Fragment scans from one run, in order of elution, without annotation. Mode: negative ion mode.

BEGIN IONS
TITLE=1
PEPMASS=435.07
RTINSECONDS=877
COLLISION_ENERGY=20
434.99 100
394.94 32
414.92 28
374.95 24
354.98 17
335.05 15
311.02 12
306.98 9
314.96 9
328.98 8
330.99 7
350.95 7
346.98 6
366.96 6
308.98 6
327.00 5
348.94 4
303.05 4
290.97 4
304.98 4
121.02 3
407.25 3
END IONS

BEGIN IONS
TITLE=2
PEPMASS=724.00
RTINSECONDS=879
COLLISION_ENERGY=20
723.90 100
643.91 61
663.89 52
703.86 43
623.91 39
563.94 38
459.90 34
603.89 27
499.96 25
519.93 24
583.91 23
599.89 22
515.86 22
539.90 22
683.86 22
306.30 19
559.83 19
403.94 19
411.95 19
446.99 18
474.14 18
517.98 18
END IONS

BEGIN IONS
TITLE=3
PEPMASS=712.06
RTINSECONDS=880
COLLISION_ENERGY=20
711.93 100
651.90 61
485.91 45
506.03 43
563.97 41
691.85 40
545.98 36
482.10 35
491.88 29
467.97 28
523.00 28
612.11 28
475.83 25
631.86 25
587.90 23
607.91 23
371.93 23
611.89 23
565.85 22
487.90 20
567.87 20
443.97 20
END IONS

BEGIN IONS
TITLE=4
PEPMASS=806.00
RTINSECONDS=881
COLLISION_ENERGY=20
746.40 100
508.30 39
255.25 19
745.48 19
281.32 13
256.21 9
522.02 7
745.85 7
759.64 7
283.18 7
492.90 6
255.41 4
481.25 4
595.00 4
464.82 3
629.82 3
508.93 2
765.87 2
END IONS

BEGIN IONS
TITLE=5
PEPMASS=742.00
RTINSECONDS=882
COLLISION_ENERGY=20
281.24 100
741.88 77
661.90 53
681.86 50
497.97 42
459.95 38
617.84 34
641.92 30
621.94 23
721.85 21
541.85 19
598.01 19
602.00 18
742.35 17
701.86 16
401.96 15
575.85 15
473.96 14
561.94 14
406.15 14
429.95 14
517.87 14
END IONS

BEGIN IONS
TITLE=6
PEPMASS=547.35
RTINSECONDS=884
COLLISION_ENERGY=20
526.90 100
506.96 89
486.85 88
466.92 63
363.01 60
462.94 52
316.95 44
334.94 44
352.94 43
382.93 43
342.96 41
386.95 40
402.91 40
322.96 35
345.05 32
378.92 28
349.05 27
406.90 25
307.03 24
315.00 24
312.94 19
318.96 19
END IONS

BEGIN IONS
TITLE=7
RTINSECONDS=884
833.41 100
467.00 41
807.42 41
746.00 36
448.00 18
488.00 18
END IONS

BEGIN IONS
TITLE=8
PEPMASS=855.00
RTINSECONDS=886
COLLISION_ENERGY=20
795.47 100
854.96 33
560.95 31
794.80 29
734.89 28
834.81 21
524.92 20
333.10 19
590.80 18
303.20 17
403.02 17
730.86 14
814.85 14
310.97 14
373.02 14
648.84 13
530.86 13
654.89 12
774.88 12
316.98 11
398.88 11
436.89 11
END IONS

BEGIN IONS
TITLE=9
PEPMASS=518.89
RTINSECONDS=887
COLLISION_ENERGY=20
518.91 100
335.01 62
354.94 45
458.93 44
374.95 36
478.90 35
498.88 33
473.17 28
314.97 25
438.91 24
378.92 23
394.92 22
418.92 22
392.91 16
329.01 14
398.92 12
326.92 12
366.96 12
309.00 11
333.01 11
113.06 11
434.90 10
END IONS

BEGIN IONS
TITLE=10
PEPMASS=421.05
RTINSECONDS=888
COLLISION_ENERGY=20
420.93 100
400.92 44
380.94 41
360.95 35
340.98 32
316.98 19
320.99 16
227.13 13
313.00 11
352.94 11
301.03 10
354.95 8
332.95 8
314.94 7
357.00 7
257.01 6
341.34 5
377.00 5
375.11 5
334.99 5
330.99 4
297.15 4
END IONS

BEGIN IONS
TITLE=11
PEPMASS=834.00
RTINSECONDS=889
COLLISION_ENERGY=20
773.49 100
833.91 43
282.17 32
774.38 32
310.29 25
311.22 22
509.27 22
309.17 19
426.10 19
281.21 18
589.89 17
793.75 15
283.30 14
256.21 12
284.35 11
815.70 11
567.97 11
733.82 10
367.10 10
673.90 10
508.21 8
510.24 8
END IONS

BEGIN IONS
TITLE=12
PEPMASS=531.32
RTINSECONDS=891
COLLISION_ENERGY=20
510.99 100
366.92 85
410.94 85
346.93 77
490.90 74
430.94 73
470.91 71
387.01 58
390.92 58
319.03 49
426.95 48
402.90 47
315.00 46
473.12 43
342.99 41
303.05 40
384.93 37
344.92 35
404.94 35
311.01 34
364.98 34
327.05 33
END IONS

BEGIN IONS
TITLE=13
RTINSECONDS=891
890.60 100
743.82 59
421.12 52
834.00 30
472.00 15
660.80 15
466.29 11
405.50 7
END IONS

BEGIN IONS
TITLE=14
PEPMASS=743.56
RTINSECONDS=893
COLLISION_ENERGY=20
743.85 100
743.36 75
281.19 42
491.88 30
583.84 28
411.86 20
599.91 20
479.15 19
356.00 16
541.88 16
502.88 14
579.98 14
603.88 14
723.84 14
464.94 13
491.15 13
539.85 13
384.88 12
683.80 12
428.80 11
473.90 11
478.21 11
END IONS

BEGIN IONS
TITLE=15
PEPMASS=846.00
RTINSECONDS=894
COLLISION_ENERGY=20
845.85 100
435.95 90
657.95 88
617.85 75
745.86 73
299.04 70
805.83 70
825.91 67
551.97 60
845.62 50
305.92 48
785.51 48
466.00 45
685.84 43
407.89 38
408.30 38
538.76 38
539.10 38
439.97 35
496.05 35
519.93 35
621.92 35
END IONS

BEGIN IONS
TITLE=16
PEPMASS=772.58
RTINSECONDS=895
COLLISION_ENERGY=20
309.33 100
772.44 100
772.78 66
281.21 63
402.96 53
692.75 44
652.92 40
400.97 39
712.87 33
482.93 32
526.86 31
283.20 29
506.85 29
732.82 27
344.75 26
568.82 25
753.06 25
528.96 24
564.87 24
612.81 23
476.96 22
672.87 22
END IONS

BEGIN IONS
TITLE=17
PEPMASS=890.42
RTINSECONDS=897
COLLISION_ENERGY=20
367.33 100
369.01 57
365.10 44
706.88 43
666.82 37
435.94 32
336.90 31
421.85 31
572.80 31
383.04 26
502.80 26
509.98 26
553.90 26
677.85 26
352.96 25
890.80 25
830.79 24
424.98 22
466.87 22
606.80 22
822.65 22
345.02 21
END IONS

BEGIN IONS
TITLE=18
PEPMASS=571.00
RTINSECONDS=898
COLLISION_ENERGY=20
570.91 100
510.93 38
450.92 36
550.91 32
530.89 30
490.88 28
360.99 25
378.96 21
366.97 21
406.95 21
470.91 20
347.03 19
327.01 16
365.03 16
339.02 16
466.94 16
362.93 15
386.93 15
343.01 15
430.94 14
442.91 13
303.04 13
END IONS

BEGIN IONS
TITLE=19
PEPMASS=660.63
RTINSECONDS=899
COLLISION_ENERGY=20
660.90 100
476.92 60
640.86 53
600.85 52
620.86 50
496.93 40
428.92 36
436.93 35
560.85 31
302.99 30
540.91 30
580.85 30
456.91 30
641.08 27
400.91 26
418.91 25
480.87 25
404.91 23
377.09 23
536.89 22
416.95 22
352.91 21
END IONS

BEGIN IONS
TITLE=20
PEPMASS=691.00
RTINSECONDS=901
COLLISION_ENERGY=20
690.85 100
650.86 40
550.89 39
670.86 39
610.95 35
486.87 31
630.90 29
444.89 26
446.98 26
390.95 24
426.91 24
590.92 23
484.90 22
378.95 20
566.94 20
372.91 20
508.90 19
466.89 19
530.94 19
586.86 18
303.04 18
358.96 18
END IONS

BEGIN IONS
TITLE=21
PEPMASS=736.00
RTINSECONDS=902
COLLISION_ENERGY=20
735.87 100
715.85 72
509.91 58
615.93 58
695.90 56
412.88 52
635.93 52
655.89 46
436.99 42
675.89 40
595.91 39
555.86 35
458.91 34
369.97 31
403.90 31
443.95 29
571.93 29
431.98 28
567.96 28
512.05 26
521.89 26
575.87 26
END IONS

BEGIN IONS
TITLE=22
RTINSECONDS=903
526.00 100
771.75 67
806.33 67
END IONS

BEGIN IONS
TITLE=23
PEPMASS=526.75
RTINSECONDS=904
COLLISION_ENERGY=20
526.92 100
506.92 46
466.90 37
486.91 27
343.00 25
382.95 24
446.88 22
362.96 19
402.94 19
426.94 18
406.91 14
380.93 13
323.02 12
367.00 12
315.04 12
422.92 11
319.06 11
418.97 10
386.94 10
400.91 10
303.03 10
361.01 10
END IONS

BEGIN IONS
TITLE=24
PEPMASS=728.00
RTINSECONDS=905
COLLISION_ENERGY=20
727.89 100
647.93 58
667.93 51
707.89 44
627.93 40
483.94 37
464.21 31
563.89 30
561.91 27
587.87 26
463.87 25
687.86 25
281.28 24
343.10 22
323.04 22
539.88 22
402.10 21
607.98 20
497.95 19
567.96 19
383.93 19
416.94 19
END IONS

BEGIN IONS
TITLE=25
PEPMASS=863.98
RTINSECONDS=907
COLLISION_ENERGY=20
863.83 100
635.84 67
743.86 54
559.85 43
803.80 42
317.93 41
615.85 41
540.05 39
763.83 39
456.98 38
783.78 35
683.88 33
518.91 32
803.54 30
443.95 28
663.96 28
481.90 27
492.98 27
619.96 27
576.94 25
639.76 24
703.85 24
END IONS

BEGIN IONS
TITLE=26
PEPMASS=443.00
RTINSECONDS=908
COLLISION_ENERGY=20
442.92 100
422.95 45
382.93 44
402.92 25
362.94 19
342.98 18
323.00 17
354.94 13
334.92 12
317.02 11
306.95 10
298.97 10
318.97 10
314.99 9
338.96 8
337.02 8
394.95 7
329.03 7
443.35 7
356.95 7
374.94 7
359.00 6
END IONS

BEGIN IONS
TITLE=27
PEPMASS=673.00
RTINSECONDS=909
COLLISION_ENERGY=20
672.91 100
612.88 36
448.90 36
632.89 32
488.96 32
652.88 30
408.98 29
506.83 27
572.86 25
464.88 19
389.01 19
468.93 18
440.99 18
484.89 17
460.89 16
357.01 16
433.99 16
532.88 16
424.90 15
428.88 15
426.93 15
397.09 14
END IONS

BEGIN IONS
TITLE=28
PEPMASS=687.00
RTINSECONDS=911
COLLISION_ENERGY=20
686.86 100
626.92 59
606.89 55
542.87 53
586.91 46
646.83 43
666.89 43
687.40 41
434.90 37
379.01 32
368.92 31
359.08 30
442.94 29
418.91 27
472.98 26
566.85 26
461.00 25
546.89 25
414.94 24
394.96 24
468.96 24
482.94 24
END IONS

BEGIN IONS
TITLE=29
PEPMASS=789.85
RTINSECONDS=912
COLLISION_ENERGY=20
730.38 100
492.25 91
789.88 78
769.91 76
621.90 59
649.83 57
705.90 55
421.91 45
474.29 44
623.86 43
497.90 36
669.82 36
565.98 34
425.92 32
605.88 32
749.85 30
367.91 29
431.91 29
492.92 29
519.84 28
501.86 25
364.00 24
END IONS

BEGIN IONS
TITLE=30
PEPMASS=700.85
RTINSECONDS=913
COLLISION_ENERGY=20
700.88 100
476.93 49
536.92 35
620.89 35
456.94 33
680.85 27
600.89 24
496.95 19
281.20 18
438.85 18
560.89 18
516.87 17
556.90 17
451.00 16
338.98 15
660.84 15
421.00 14
466.94 14
436.16 13
540.86 12
640.81 12
452.91 12
END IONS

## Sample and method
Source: Mus musculus
MS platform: ABI Sciex 5500 QTrap
This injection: method: precursor scan 283, negative mode, C18; genotype: wild type; time: embryonic day 18.5; material: embryonic eye lens; sample source: Eye lens tissue; chromatography: Reversed phase; Thermo Accucore C18 (100 x 4.6mm, 2um)
Data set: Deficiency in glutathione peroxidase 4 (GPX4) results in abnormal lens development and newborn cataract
